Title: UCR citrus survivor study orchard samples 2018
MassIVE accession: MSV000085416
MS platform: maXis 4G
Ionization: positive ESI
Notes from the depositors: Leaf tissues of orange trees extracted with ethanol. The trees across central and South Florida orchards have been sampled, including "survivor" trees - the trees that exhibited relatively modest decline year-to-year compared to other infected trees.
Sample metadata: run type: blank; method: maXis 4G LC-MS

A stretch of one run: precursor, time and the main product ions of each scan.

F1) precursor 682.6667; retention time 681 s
M [10-30%]: [680.6616 / 680.5663 / 664.6508 / 663.6425 / 407.3034 / 300.2715 / 296.1622 / 253.2715 / 213.0702]
S [30-70%]: [316.2838 / 300.2932 / 298.2773 / 280.2609]
VS [above 70% of base peak]: [682.6724]

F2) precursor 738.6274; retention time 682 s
M [10-30%]: [736.5632 / 558.4823 / 556.5126 / 539.2999 / 391.0484 / 215.1277 / 144.1037 / 142.0877 / 124.1037 / 123.0750]
S [30-70%]: [474.3745 / 236.1495 / 184.0733]
VS [above 70% of base peak]: [738.6226]

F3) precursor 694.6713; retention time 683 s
M [10-30%]: [424.4372]
S [30-70%]: [675.6424 / 438.4055 / 316.2860 / 311.2968 / 294.3151 / 280.2669 / 184.0758 / 171.0806 / 168.1104 / 149.1418 / 137.1196 / 113.0588]
VS [above 70% of base peak]: [694.6619]

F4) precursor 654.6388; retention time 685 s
M [10-30%]: [564.0803 / 397.4244 / 323.1497 / 286.2672 / 272.2587 / 264.2690 / 254.2481 / 236.2329 / 153.0115 / 85.0648]
S [30-70%]: [652.6375 / 651.6501 / 619.3983]
VS [above 70% of base peak]: [654.6394]

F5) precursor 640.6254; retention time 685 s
M [10-30%]: [637.6381 / 623.4636 / 471.1472 / 311.2960 / 292.3005 / 283.2694 / 282.2779 / 280.2598 / 272.2740 / 193.0787 / 178.9994 / 96.0863]
S [30-70%]: [638.6456]
VS [above 70% of base peak]: [640.6251]

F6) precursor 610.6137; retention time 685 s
M [10-30%]: [608.6187 / 608.5701 / 558.2267 / 355.0746 / 282.2791 / 268.2520 / 184.0741 / 171.1174 / 137.0932]
S [30-70%]: [607.5801 / 382.4029 / 354.3798 / 284.2879]
VS [above 70% of base peak]: [610.6060]

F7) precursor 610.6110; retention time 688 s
M [10-30%]: [608.5869 / 607.5726 / 601.8816 / 584.8791 / 468.3886 / 369.3654 / 364.3995 / 338.3416 / 336.3731 / 282.2829 / 254.2466 / 221.1045 / 123.0400]
VS [above 70% of base peak]: [610.6191]

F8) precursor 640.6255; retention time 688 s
M [10-30%]: [411.3129 / 401.2175 / 370.3493 / 300.2859 / 284.2683 / 283.2655 / 280.2661 / 252.2714 / 236.2384 / 195.0670 / 93.0726]
S [30-70%]: [638.6339 / 637.6498]
VS [above 70% of base peak]: [640.6257]

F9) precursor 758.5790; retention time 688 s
W [below 10%]: [756.7109 / 749.3742 / 716.6564 / 618.5656 / 502.8805 / 439.2025 / 423.1844 / 375.1793 / 355.2208 / 299.0643 / 237.2195]
M [10-30%]: [209.0807 / 185.0757]
VS [above 70% of base peak]: [184.0742]

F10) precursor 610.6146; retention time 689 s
M [10-30%]: [607.5734 / 544.9997 / 365.1902 / 354.3691 / 350.3771 / 317.0782 / 255.2505 / 235.1275 / 183.0990 / 181.0815]
S [30-70%]: [608.6031 / 368.3948 / 310.3091]
VS [above 70% of base peak]: [610.6136]

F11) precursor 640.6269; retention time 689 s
S [30-70%]: [637.5239 / 633.4662 / 351.1946 / 282.2800 / 281.2594 / 270.2794 / 266.2183 / 214.2202 / 184.0677 / 123.0814 / 81.0683]
VS [above 70% of base peak]: [638.6515 / 638.6196 / 620.6399]

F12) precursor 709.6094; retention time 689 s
M [10-30%]: [706.5237 / 411.8478 / 403.3306 / 379.3135 / 294.2793 / 168.0642 / 168.0071 / 88.0362 / 79.0582]
S [30-70%]: [707.5219 / 692.6006 / 691.6049]
VS [above 70% of base peak]: [709.6075 / 184.0737]

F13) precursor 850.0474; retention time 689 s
M [10-30%]: [850.0517 / 846.7169 / 846.5923 / 410.9502 / 398.1964 / 392.2527 / 188.0999 / 179.0995 / 132.9926 / 124.9993 / 86.0956]
S [30-70%]: [809.0191 / 184.0738]
VS [above 70% of base peak]: [807.9950]

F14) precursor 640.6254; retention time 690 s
M [10-30%]: [596.3586 / 382.4034 / 311.1454 / 300.2935 / 272.2730 / 270.2798 / 250.2525 / 184.0662 / 165.0914 / 124.0870 / 115.0750]
S [30-70%]: [638.6332 / 638.6162]
VS [above 70% of base peak]: [640.6258]

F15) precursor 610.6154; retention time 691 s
M [10-30%]: [354.3774 / 341.3515 / 300.2992 / 283.2813 / 282.2735 / 270.2414 / 253.1010 / 189.9304 / 84.0836]
S [30-70%]: [608.6100 / 310.3163 / 237.2080 / 236.2329]
VS [above 70% of base peak]: [610.6207]

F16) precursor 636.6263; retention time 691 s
S [30-70%]: [634.4360 / 382.4028 / 311.2825 / 310.3129 / 309.1670 / 300.2882 / 283.2679 / 268.2679 / 264.2650 / 236.2366 / 184.0625 / 123.1157]
VS [above 70% of base peak]: [636.6313 / 250.2589]

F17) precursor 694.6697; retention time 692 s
M [10-30%]: [438.4282 / 351.1968 / 311.2973 / 300.2962 / 298.2766 / 296.2940 / 278.2854 / 268.9779 / 85.0269]
S [30-70%]: [692.5312 / 691.5993 / 318.3020 / 310.3079]
VS [above 70% of base peak]: [694.6675]

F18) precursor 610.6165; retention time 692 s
M [10-30%]: [607.5945 / 590.5887 / 368.3922 / 364.4048 / 306.3197 / 265.2808 / 264.2668 / 254.2503 / 197.9555]
S [30-70%]: [608.6309 / 354.3777 / 350.3743 / 340.3549]
VS [above 70% of base peak]: [610.6140]

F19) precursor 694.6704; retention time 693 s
S [30-70%]: [692.5458 / 692.5029 / 438.4509 / 316.2896 / 312.3237 / 310.3071 / 294.2836 / 280.2660 / 270.2809 / 262.2497 / 236.2425 / 184.0727]
VS [above 70% of base peak]: [694.6692 / 282.2809]

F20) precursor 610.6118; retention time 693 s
M [10-30%]: [593.5956 / 592.5887 / 489.0610 / 355.0684 / 350.3758 / 320.3354 / 298.3123 / 280.2657 / 268.2636 / 236.2390 / 123.0419]
S [30-70%]: [608.5995 / 300.3023]
VS [above 70% of base peak]: [610.6140]

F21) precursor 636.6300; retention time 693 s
M [10-30%]: [475.6815 / 433.3713 / 397.4211 / 266.2213 / 95.0861]
S [30-70%]: [382.4049 / 340.3561 / 310.3099 / 283.2676 / 282.2824 / 264.2625 / 252.1068 / 250.2524]
VS [above 70% of base peak]: [636.6299]

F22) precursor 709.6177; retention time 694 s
M [10-30%]: [707.5472 / 454.4045 / 392.9814 / 314.2542 / 296.2599 / 141.0922 / 104.0997]
S [30-70%]: [707.4736 / 692.6566 / 692.6035 / 691.6135 / 379.3138 / 109.1038]
VS [above 70% of base peak]: [184.0737]

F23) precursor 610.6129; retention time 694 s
M [10-30%]: [554.2698 / 338.3617 / 325.3272 / 313.2675 / 253.0004 / 250.1526 / 195.9954 / 193.0835 / 184.1152 / 124.0470 / 109.1019 / 107.0876]
S [30-70%]: [610.6087]
VS [above 70% of base peak]: [608.6016]

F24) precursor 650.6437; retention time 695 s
S [30-70%]: [648.6378 / 632.6251 / 630.6177 / 377.3928 / 296.2904 / 282.2764 / 280.1441 / 268.2646 / 265.2678 / 262.2556 / 254.2441 / 250.2560]
VS [above 70% of base peak]: [650.6485 / 264.2706]

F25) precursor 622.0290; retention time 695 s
W [below 10%]: [618.6390 / 604.5957 / 351.3764 / 350.3762 / 338.3483 / 311.2901 / 286.2758 / 236.2440 / 123.0488]
M [10-30%]: [540.0006 / 368.3971 / 340.3630 / 264.2657]
VS [above 70% of base peak]: [622.0320]

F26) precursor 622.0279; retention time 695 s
W [below 10%]: [618.6105 / 605.6096 / 604.6044 / 540.0001 / 394.4048 / 368.3928 / 350.3782 / 340.3638 / 311.2977 / 289.9421 / 272.2554 / 264.2750 / 236.2388]
VS [above 70% of base peak]: [622.0302]

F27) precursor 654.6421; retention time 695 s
M [10-30%]: [652.6630 / 652.6371 / 651.6420 / 637.5307 / 633.6277 / 424.4457 / 318.2954 / 317.2867 / 300.2858 / 295.1569 / 285.3000 / 283.2756 / 268.2632]
VS [above 70% of base peak]: [654.6409]

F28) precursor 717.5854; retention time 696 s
W [below 10%]: [715.6665 / 715.5566 / 714.7126 / 714.6035 / 667.5159 / 579.5222 / 578.5367 / 577.5167 / 560.3416 / 358.3745 / 314.7233 / 237.1171]
M [10-30%]: [714.6657]
VS [above 70% of base peak]: [184.0730]

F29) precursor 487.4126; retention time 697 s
W [below 10%]: [460.2916 / 345.1047 / 325.6989 / 246.0265 / 219.0853 / 204.0969 / 176.0018 / 154.0073 / 124.9971]
M [10-30%]: [431.3479 / 331.8568 / 191.1058 / 135.1165]
VS [above 70% of base peak]: [487.4091]

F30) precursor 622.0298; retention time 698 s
W [below 10%]: [619.5087 / 606.6189 / 604.5875 / 540.0123 / 477.9861 / 369.3946 / 368.3911 / 350.3764 / 340.3577 / 335.2551 / 333.9431 / 311.2914 / 310.3147]
VS [above 70% of base peak]: [622.0287]

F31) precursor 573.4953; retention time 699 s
W [below 10%]: [291.2452 / 217.0181 / 146.8410 / 136.0721 / 83.0483]
M [10-30%]: [571.5634 / 571.3488 / 285.2029 / 255.1254 / 239.1424 / 181.0830 / 123.0403 / 89.0561]
VS [above 70% of base peak]: [573.4983]

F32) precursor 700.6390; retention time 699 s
M [10-30%]: [698.9800 / 697.7007 / 339.2874 / 298.2705 / 292.2616 / 282.2782 / 280.2689 / 267.0048 / 262.2526 / 123.1156]
S [30-70%]: [698.6685 / 316.2840]
VS [above 70% of base peak]: [700.6483 / 184.0739]

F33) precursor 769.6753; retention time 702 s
M [10-30%]: [333.1630 / 229.9993 / 214.9846 / 199.0074 / 196.9727 / 179.9974 / 178.9989 / 151.0271 / 125.0007 / 123.0329]
S [30-70%]: [197.0141 / 194.9941 / 180.9813]
VS [above 70% of base peak]: [769.6714]

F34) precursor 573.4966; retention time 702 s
W [below 10%]: [571.4684 / 571.4296 / 571.3052 / 570.5399 / 392.8644 / 360.7031 / 268.9376 / 197.0783 / 151.0842 / 124.1120 / 123.0418 / 113.0557 / 83.0897]
VS [above 70% of base peak]: [573.5004]

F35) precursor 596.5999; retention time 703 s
W [below 10%]: [579.6231 / 282.3151]
M [10-30%]: [594.5969 / 478.3514 / 455.4348 / 368.3911 / 322.3522 / 282.2776 / 249.1082 / 219.1370 / 169.0451 / 141.0865]
S [30-70%]: [312.3275]
VS [above 70% of base peak]: [596.6016]

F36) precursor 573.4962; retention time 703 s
W [below 10%]: [571.4628 / 542.5010 / 526.7889 / 427.3088 / 408.7505 / 402.9044 / 371.2059 / 323.1426 / 271.1107 / 255.1214 / 211.0954 / 164.0775 / 163.1210]
VS [above 70% of base peak]: [573.4951]

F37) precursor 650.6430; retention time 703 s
M [10-30%]: [648.2767 / 647.5538 / 647.5080 / 647.2843 / 634.6539 / 617.6681 / 297.2841 / 294.3166 / 89.0623]
S [30-70%]: [648.6246 / 378.4078 / 280.2672]
VS [above 70% of base peak]: [650.6388 / 264.2696]

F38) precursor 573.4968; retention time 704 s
W [below 10%]: [571.5428 / 571.2711 / 527.9910 / 517.3571 / 460.3305 / 422.3217 / 313.2787 / 309.1704 / 268.1259 / 257.0898 / 204.1879 / 197.0826 / 181.0844]
VS [above 70% of base peak]: [573.4982]

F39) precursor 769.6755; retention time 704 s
M [10-30%]: [766.5153 / 765.5976 / 228.7932 / 213.0027 / 210.9930 / 205.0148 / 155.1461 / 138.0523 / 85.1003 / 82.9434]
S [30-70%]: [184.0743 / 179.0015 / 164.9825]
VS [above 70% of base peak]: [769.6710]

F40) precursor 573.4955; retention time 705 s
W [below 10%]: [571.4638 / 570.9016 / 570.5763 / 409.0234 / 330.3224 / 295.1494 / 279.1213 / 251.0909 / 157.1273 / 123.1155 / 123.0454 / 109.1039 / 95.0892]
VS [above 70% of base peak]: [573.4954]

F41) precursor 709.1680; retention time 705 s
W [below 10%]: [707.5463 / 706.7108 / 705.5976 / 692.5994 / 691.5957 / 355.0716 / 301.0612 / 298.2845 / 207.0272 / 184.8899]
M [10-30%]: [379.3142]
S [30-70%]: [709.1673 / 184.0735]
VS [above 70% of base peak]: [707.1683]

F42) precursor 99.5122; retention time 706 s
M [10-30%]: [98.0085 / 96.9939]
S [30-70%]: [88.0043 / 78.9970]
VS [above 70% of base peak]: [97.0100]

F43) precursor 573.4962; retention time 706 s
W [below 10%]: [473.4400 / 450.7234 / 442.2057 / 407.1196 / 371.1644 / 356.8613 / 277.2159 / 226.0512 / 211.0974 / 151.0763 / 125.0579 / 117.9557]
M [10-30%]: [571.4733]
VS [above 70% of base peak]: [573.4995]

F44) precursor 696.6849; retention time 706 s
M [10-30%]: [225.0448]
S [30-70%]: [694.6671 / 371.1019 / 359.0219 / 355.0667 / 311.2933 / 300.0650 / 285.0084 / 280.2670 / 266.9998 / 223.0633]
VS [above 70% of base peak]: [696.6908 / 299.0606 / 281.0504]

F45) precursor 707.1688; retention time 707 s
W [below 10%]: [447.1187 / 374.1031 / 373.1025 / 372.1051 / 371.1024 / 357.0686 / 356.0729 / 355.0706 / 299.0670 / 266.9980 / 225.0425 / 207.0298 / 184.0721]
VS [above 70% of base peak]: [707.1693]

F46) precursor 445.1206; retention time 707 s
M [10-30%]: [443.3261 / 442.3095 / 431.0807 / 430.0957 / 361.0219 / 342.9966 / 342.0215 / 207.0334 / 167.0549 / 149.0469]
S [30-70%]: [360.0257 / 147.0672]
VS [above 70% of base peak]: [429.0868 / 359.0287]

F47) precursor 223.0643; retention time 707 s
M [10-30%]: [209.0152 / 208.0349 / 207.0293 / 192.0013 / 171.1195 / 157.9524 / 155.9775 / 137.9628 / 135.0709 / 132.9474 / 123.9764]
S [30-70%]: [200.9760 / 177.9625]
VS [above 70% of base peak]: [223.0663]

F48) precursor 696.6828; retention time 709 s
S [30-70%]: [429.0819 / 359.0273 / 314.3073 / 307.1509 / 299.0622 / 292.2981 / 282.2785 / 264.2715 / 263.2597 / 262.2537]
VS [above 70% of base peak]: [694.6729 / 311.2966 / 285.0133 / 281.0506]

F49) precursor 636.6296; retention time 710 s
M [10-30%]: [619.6000 / 618.6190 / 394.4059 / 310.3083 / 298.2693 / 286.2830 / 280.2666 / 272.2620 / 260.1630 / 125.0942 / 123.0375]
S [30-70%]: [634.1563 / 250.2530]
VS [above 70% of base peak]: [636.6351]

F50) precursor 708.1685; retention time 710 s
W [below 10%]: [706.6592 / 706.5821 / 706.4821 / 693.5936 / 691.6041 / 579.9779 / 380.3276 / 374.0992 / 294.2771]
M [10-30%]: [705.5834 / 692.5936 / 379.3126]
S [30-70%]: [184.0734]
VS [above 70% of base peak]: [708.1659]

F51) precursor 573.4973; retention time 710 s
W [below 10%]: [571.3022 / 552.0175 / 463.2447 / 287.1388 / 266.2092 / 257.1316 / 229.0051 / 201.1591 / 159.1142 / 153.0058 / 126.0252 / 82.9463]
M [10-30%]: [123.0409]
VS [above 70% of base peak]: [573.4995]

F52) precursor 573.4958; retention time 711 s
W [below 10%]: [571.4555 / 571.3012 / 552.2861 / 530.4408 / 461.4006 / 333.1521 / 296.3412 / 294.0356 / 267.1096 / 255.1211 / 241.0813 / 211.1380 / 182.0917]
VS [above 70% of base peak]: [573.4952]

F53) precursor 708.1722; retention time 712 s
W [below 10%]: [322.3342 / 312.2989 / 265.0200 / 153.0908 / 124.1203]
M [10-30%]: [706.5966 / 705.5970 / 692.6137 / 379.3102 / 197.1940 / 185.0747]
S [30-70%]: [708.1714 / 691.6075]
VS [above 70% of base peak]: [184.0749]

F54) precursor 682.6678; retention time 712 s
M [10-30%]: [679.6646 / 560.0955 / 424.4130 / 371.1217 / 314.3122 / 301.2963 / 268.2643 / 264.2639 / 262.2497 / 250.2500 / 237.1121 / 123.0415]
S [30-70%]: [680.6692]
VS [above 70% of base peak]: [682.6714]

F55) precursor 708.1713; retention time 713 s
W [below 10%]: [705.5551 / 704.5595 / 310.3172 / 272.1168 / 225.0415 / 205.0193 / 135.1176]
M [10-30%]: [706.5828 / 705.6005 / 691.6133 / 125.0003 / 121.0998]
S [30-70%]: [708.1768]
VS [above 70% of base peak]: [184.0727]

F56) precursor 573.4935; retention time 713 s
W [below 10%]: [529.4050 / 329.1413 / 262.1396 / 260.2322 / 255.1317 / 197.0806 / 159.1188 / 101.0732]
M [10-30%]: [515.4443 / 459.3484 / 296.3175 / 135.1120 / 123.0371]
VS [above 70% of base peak]: [573.4976]

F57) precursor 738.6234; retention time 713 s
W [below 10%]: [736.7722 / 252.2040 / 235.0924 / 195.0664 / 181.0831 / 123.1150]
M [10-30%]: [736.6713 / 603.5450 / 474.3832 / 236.1483 / 184.0711 / 135.1166 / 123.0394]
VS [above 70% of base peak]: [738.6219]

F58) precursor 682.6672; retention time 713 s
M [10-30%]: [429.0937 / 424.4352 / 325.1611 / 314.3076 / 312.3370 / 285.0125 / 250.2602 / 149.1327]
S [30-70%]: [680.6593 / 431.0941 / 296.3025 / 282.2810 / 184.8912]
VS [above 70% of base peak]: [682.6646]

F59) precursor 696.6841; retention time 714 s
S [30-70%]: [693.6024 / 438.4302 / 323.1461 / 316.2863 / 314.3503 / 311.1422 / 300.2820 / 298.2764 / 282.2818 / 264.2735 / 250.2485 / 80.9485]
VS [above 70% of base peak]: [694.6765 / 311.2948]

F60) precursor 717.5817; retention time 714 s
M [10-30%]: [714.5637 / 696.6714 / 578.5176 / 577.5190 / 471.3797 / 463.2975 / 280.2496 / 252.8839 / 224.1409 / 124.9988 / 123.0401]
S [30-70%]: [717.5866 / 714.6616]
VS [above 70% of base peak]: [184.0740]
